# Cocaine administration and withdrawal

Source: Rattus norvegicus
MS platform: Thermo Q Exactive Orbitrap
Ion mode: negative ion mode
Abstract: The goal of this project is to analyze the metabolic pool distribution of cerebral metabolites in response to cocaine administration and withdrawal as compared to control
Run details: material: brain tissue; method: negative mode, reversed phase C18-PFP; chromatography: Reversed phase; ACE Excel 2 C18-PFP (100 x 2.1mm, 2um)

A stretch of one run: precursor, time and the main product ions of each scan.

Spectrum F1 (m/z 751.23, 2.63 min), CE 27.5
large (over 25%)	504.17, 720.02, 733.06, 741.97
small (up to 25%)	377.28, 407.11, 474.28, 505.17, 595.05, 638.85, 711.30, 720.84, 727.15, 727.89, 728.87, 729.69, 734.09, 737.26

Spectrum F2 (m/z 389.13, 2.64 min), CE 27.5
large (over 25%)	263.08, 307.09
small (up to 25%)	195.07, 230.11, 231.10, 233.06, 245.16, 248.09, 264.17, 289.09, 290.17, 292.07, 308.14, 309.19, 374.08

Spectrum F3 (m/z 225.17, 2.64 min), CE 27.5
large (over 25%)	82.89, 143.02, 207.03
small (up to 25%)	81.04, 84.01, 125.10, 143.98, 180.89, 192.06, 208.12, 209.11, 210.01, 225.24

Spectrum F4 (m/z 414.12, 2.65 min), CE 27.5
large (over 25%)	341.13, 353.13, 397.15
small (up to 25%)	190.04, 192.05, 293.08, 294.03, 323.15, 334.17, 342.10, 352.34, 354.22, 355.14, 370.22, 379.06, 396.25, 398.19

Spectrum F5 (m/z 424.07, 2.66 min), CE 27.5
large (over 25%)	407.10
small (up to 25%)	378.94, 380.10, 406.10

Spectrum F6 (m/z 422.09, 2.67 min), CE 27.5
large (over 25%)	378.05, 404.94
small (up to 25%)	334.19, 406.04

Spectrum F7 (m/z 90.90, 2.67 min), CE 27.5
large (over 25%)	91.01
small (up to 25%)	59.02, 71.02, 88.90

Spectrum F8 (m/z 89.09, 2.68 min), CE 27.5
large (over 25%)	88.86
small (up to 25%)	60.99, 71.04, 86.00

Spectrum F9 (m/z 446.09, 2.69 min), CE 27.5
large (over 25%)	402.12, 428.99
small (up to 25%)	316.02, 355.08, 365.32, 366.13, 367.18, 401.13, 403.00, 427.08, 428.02, 430.13

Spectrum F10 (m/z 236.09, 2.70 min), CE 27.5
large (over 25%)	87.89, 146.95, 163.98, 191.99
small (up to 25%)	118.04, 147.97, 165.05, 173.92, 174.99, 206.04, 218.10, 219.98

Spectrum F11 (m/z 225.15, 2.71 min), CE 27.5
large (over 25%)	83.05, 143.06, 207.23
small (up to 25%)	81.02, 84.01, 124.99, 181.04, 191.96, 206.33, 208.14

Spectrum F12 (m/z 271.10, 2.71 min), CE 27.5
large (over 25%)	131.06, 196.09, 227.13
small (up to 25%)	112.99, 131.85, 151.72, 156.07, 197.14, 209.15, 213.09, 214.99, 226.05, 228.14, 230.09, 243.19, 253.24

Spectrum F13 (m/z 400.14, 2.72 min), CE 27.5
large (over 25%)	192.05, 383.05
small (up to 25%)	190.01, 207.01

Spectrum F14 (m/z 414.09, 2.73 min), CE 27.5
large (over 25%)	338.16, 355.09
small (up to 25%)	282.14, 396.09, 397.02

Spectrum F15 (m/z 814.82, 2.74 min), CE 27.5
large (over 25%)	338.19, 400.10, 414.14
small (up to 25%)	282.03, 294.06, 337.41, 355.14, 383.09, 399.06, 782.80, 796.13, 797.72

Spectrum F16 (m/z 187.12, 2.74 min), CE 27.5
large (over 25%)	79.82, 106.88, 186.87
small (up to 25%)	80.96, 107.89, 125.01, 143.01, 169.04

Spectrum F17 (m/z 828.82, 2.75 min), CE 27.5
large (over 25%)	338.10, 414.18
small (up to 25%)	282.07, 294.05, 337.49, 355.07, 503.36, 716.96, 729.90, 784.80, 788.61, 796.14, 798.42, 805.77, 806.76, 809.77, 810.58, 811.61

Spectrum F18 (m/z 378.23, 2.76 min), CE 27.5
large (over 25%)	334.04, 361.03
small (up to 25%)	335.16, 362.10

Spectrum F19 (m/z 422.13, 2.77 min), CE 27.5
large (over 25%)	405.12
small (up to 25%)	287.00, 378.11, 406.14

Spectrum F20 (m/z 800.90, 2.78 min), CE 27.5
large (over 25%)	400.12
small (up to 25%)	378.03, 383.20, 422.19, 728.19, 778.13, 782.39, 783.44, 784.12

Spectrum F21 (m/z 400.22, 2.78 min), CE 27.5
large (over 25%)	192.06, 207.05, 383.11
small (up to 25%)	145.99, 190.01

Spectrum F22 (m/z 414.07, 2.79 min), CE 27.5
large (over 25%)	338.24, 355.06
small (up to 25%)	281.99, 337.51, 341.12, 353.08, 395.10, 396.07, 397.06

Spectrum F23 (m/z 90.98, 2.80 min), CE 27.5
large (over 25%)	90.88
small (up to 25%)	58.99, 70.91, 89.03

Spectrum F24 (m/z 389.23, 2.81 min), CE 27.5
large (over 25%)	227.07, 238.00
small (up to 25%)	149.06, 184.08, 228.16, 239.09, 281.10, 299.05, 328.30, 329.28, 344.21, 345.08, 357.29, 370.23, 371.22

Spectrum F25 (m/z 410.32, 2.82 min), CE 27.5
large (over 25%)	263.21, 281.25, 392.18
small (up to 25%)	127.97, 187.07, 219.05, 220.28, 260.02, 264.24, 282.22, 348.28, 365.08, 366.18, 367.06, 390.97, 393.19

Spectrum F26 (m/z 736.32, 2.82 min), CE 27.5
large (over 25%)	514.34
small (up to 25%)	424.16, 515.95, 646.34, 704.79, 717.00, 717.94, 719.15

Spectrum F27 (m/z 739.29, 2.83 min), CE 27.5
large (over 25%)	708.07, 708.97, 721.13, 730.05
small (up to 25%)	516.14, 636.83, 646.10, 665.74, 666.54, 694.17, 698.82, 699.54, 710.31, 711.24, 717.04, 717.89, 721.98, 731.17

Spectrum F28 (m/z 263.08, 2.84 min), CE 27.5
large (over 25%)	97.94, 115.96, 141.93
small (up to 25%)	99.84, 114.97, 142.72, 178.06, 178.98, 188.03, 193.14, 205.74, 206.89, 218.04, 219.05, 220.04, 234.20, 244.21, 245.22

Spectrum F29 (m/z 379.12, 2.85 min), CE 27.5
large (over 25%)	217.03
small (up to 25%)	218.16, 334.03, 335.06, 336.18, 361.02, 363.17

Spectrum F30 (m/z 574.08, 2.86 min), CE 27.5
large (over 25%)	352.18
small (up to 25%)	556.07

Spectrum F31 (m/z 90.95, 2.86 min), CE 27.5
large (over 25%)	90.98
small (up to 25%)	59.03, 71.04, 88.99

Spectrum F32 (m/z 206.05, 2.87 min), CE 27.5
large (over 25%)	162.05
small (up to 25%)	161.18, 187.04

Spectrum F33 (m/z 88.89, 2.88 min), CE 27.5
large (over 25%)	88.90
small (up to 25%)	87.89

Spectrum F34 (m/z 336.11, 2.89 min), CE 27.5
large (over 25%)	256.02
small (up to 25%)	257.02

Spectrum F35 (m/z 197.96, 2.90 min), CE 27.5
large (over 25%)	181.04

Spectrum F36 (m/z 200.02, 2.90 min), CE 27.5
large (over 25%)	181.99, 182.91
small (up to 25%)	72.01

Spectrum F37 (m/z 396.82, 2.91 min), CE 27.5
large (over 25%)	198.08
small (up to 25%)	180.97

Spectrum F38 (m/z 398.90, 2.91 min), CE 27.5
large (over 25%)	198.00, 198.99
small (up to 25%)	200.05

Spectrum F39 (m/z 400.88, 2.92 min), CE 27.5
large (over 25%)	197.99, 199.07, 200.04, 201.03
small (up to 25%)	189.96, 192.12, 207.04, 272.14, 382.25, 383.10, 384.18

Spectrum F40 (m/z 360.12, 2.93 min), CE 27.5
large (over 25%)	269.98, 312.10
small (up to 25%)	197.97, 300.08, 342.16

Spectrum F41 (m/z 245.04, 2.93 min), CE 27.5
large (over 25%)	201.12

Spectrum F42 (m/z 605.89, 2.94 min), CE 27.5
large (over 25%)	359.96
small (up to 25%)	197.98, 270.02, 312.02

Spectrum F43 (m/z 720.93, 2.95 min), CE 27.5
large (over 25%)	360.15
small (up to 25%)	270.04, 312.05

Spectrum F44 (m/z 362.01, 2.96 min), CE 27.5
large (over 25%)	271.06, 272.03, 313.04, 314.03
small (up to 25%)	197.98, 198.99, 200.00, 270.12, 301.07, 301.98, 312.24, 326.06, 343.04, 344.08

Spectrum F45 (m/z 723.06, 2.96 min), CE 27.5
large (over 25%)	269.99, 360.01, 361.07, 362.03
small (up to 25%)	239.98, 271.01, 272.13, 293.93, 295.14, 312.07, 313.00, 314.13, 709.85

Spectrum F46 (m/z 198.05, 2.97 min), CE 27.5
large (over 25%)	180.97
small (up to 25%)	165.02, 182.06

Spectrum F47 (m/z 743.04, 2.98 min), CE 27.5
large (over 25%)	581.08, 653.00
small (up to 25%)	270.13, 292.17, 312.05, 360.11, 418.99, 490.99, 563.12, 582.03, 623.15, 654.11

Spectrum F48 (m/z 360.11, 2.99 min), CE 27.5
large (over 25%)	270.10, 312.05
small (up to 25%)	198.08, 282.07, 299.98, 324.09, 342.07

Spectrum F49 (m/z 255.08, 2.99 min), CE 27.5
large (over 25%)	212.13, 240.06
small (up to 25%)	211.02, 213.07, 237.18, 241.02, 255.22

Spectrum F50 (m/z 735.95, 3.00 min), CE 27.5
large (over 25%)	360.06
small (up to 25%)	270.06, 293.96, 312.08, 624.38, 625.19

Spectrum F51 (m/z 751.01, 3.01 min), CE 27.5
large (over 25%)	255.10, 375.12

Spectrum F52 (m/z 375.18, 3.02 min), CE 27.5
large (over 25%)	255.14
small (up to 25%)	241.06, 256.10

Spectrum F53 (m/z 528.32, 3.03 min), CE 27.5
large (over 25%)	334.16, 366.15
small (up to 25%)	335.12, 346.09, 348.17, 367.09, 390.11

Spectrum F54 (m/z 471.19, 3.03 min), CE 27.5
large (over 25%)	309.09
small (up to 25%)	233.07, 265.15, 277.00, 279.02, 333.11

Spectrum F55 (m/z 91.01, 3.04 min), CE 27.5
large (over 25%)	90.85
small (up to 25%)	58.84, 70.94, 89.02

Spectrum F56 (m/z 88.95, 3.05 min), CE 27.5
large (over 25%)	88.93
small (up to 25%)	88.29

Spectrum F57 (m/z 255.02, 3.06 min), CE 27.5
large (over 25%)	210.89, 212.06, 237.04, 239.91
small (up to 25%)	122.25, 125.28, 130.96, 132.07, 184.15, 192.07, 194.45, 213.08, 216.04, 226.00, 236.10, 238.06, 241.03, 255.31

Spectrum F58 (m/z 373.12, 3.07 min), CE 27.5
large (over 25%)	241.07, 255.07
small (up to 25%)	242.34, 243.00, 256.97, 283.04, 285.19, 355.22

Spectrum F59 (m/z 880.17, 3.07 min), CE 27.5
large (over 25%)	836.10, 858.20
small (up to 25%)	837.08, 843.19, 843.92, 849.30, 859.12, 865.16, 866.15

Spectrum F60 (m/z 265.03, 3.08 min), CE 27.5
large (over 25%)	193.98
small (up to 25%)	152.07, 194.99, 205.99, 223.10, 237.14

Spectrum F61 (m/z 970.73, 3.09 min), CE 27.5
large (over 25%)	786.11, 952.20, 953.08
small (up to 25%)	349.24, 350.17, 737.03, 738.19, 745.69, 746.52, 777.05, 777.66, 786.94, 787.59, 943.69, 953.92, 961.00

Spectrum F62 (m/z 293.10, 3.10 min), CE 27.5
large (over 25%)	249.03
small (up to 25%)	212.99, 250.08

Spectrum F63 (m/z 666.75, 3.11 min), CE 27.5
large (over 25%)	646.86, 651.21, 655.55
small (up to 25%)	293.07, 473.62, 478.05, 483.99, 553.86, 576.07, 597.81, 636.13, 640.21, 642.22, 647.80, 650.61, 653.24, 654.19, 656.57

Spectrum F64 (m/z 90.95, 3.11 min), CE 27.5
large (over 25%)	90.89
small (up to 25%)	58.86, 71.03, 88.95

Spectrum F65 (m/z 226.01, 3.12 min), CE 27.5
large (over 25%)	180.91, 181.98
small (up to 25%)	183.08

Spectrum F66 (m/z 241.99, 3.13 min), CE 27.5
large (over 25%)	225.06

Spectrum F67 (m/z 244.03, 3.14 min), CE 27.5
large (over 25%)	226.89
small (up to 25%)	226.21, 227.94

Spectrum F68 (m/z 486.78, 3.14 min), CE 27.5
large (over 25%)	241.93, 243.97
small (up to 25%)	224.98, 227.01, 242.98

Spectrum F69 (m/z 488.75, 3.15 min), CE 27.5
large (over 25%)	241.95, 242.99, 243.92, 244.94
small (up to 25%)	224.97, 226.07, 227.05, 265.08, 408.17

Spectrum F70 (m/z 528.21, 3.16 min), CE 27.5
large (over 25%)	334.12, 366.15
small (up to 25%)	300.16, 335.17, 348.08, 367.21, 390.06, 508.94, 510.06, 511.01

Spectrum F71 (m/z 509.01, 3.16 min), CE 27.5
large (over 25%)	241.95, 244.04
small (up to 25%)	224.95, 225.91, 227.04, 227.96, 243.04, 244.98, 263.16, 464.37, 481.19

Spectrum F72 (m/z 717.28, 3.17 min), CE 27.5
large (over 25%)	701.73, 706.52
small (up to 25%)	352.81, 471.55, 478.61, 674.23, 677.52, 690.46, 693.88, 695.40, 697.12, 697.80, 698.95, 699.58, 700.28, 702.50, 704.12, 707.58

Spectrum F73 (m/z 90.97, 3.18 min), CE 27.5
large (over 25%)	90.94
small (up to 25%)	59.00, 71.01, 88.88

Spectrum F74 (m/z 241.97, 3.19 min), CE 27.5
large (over 25%)	224.88
small (up to 25%)	223.12, 226.04
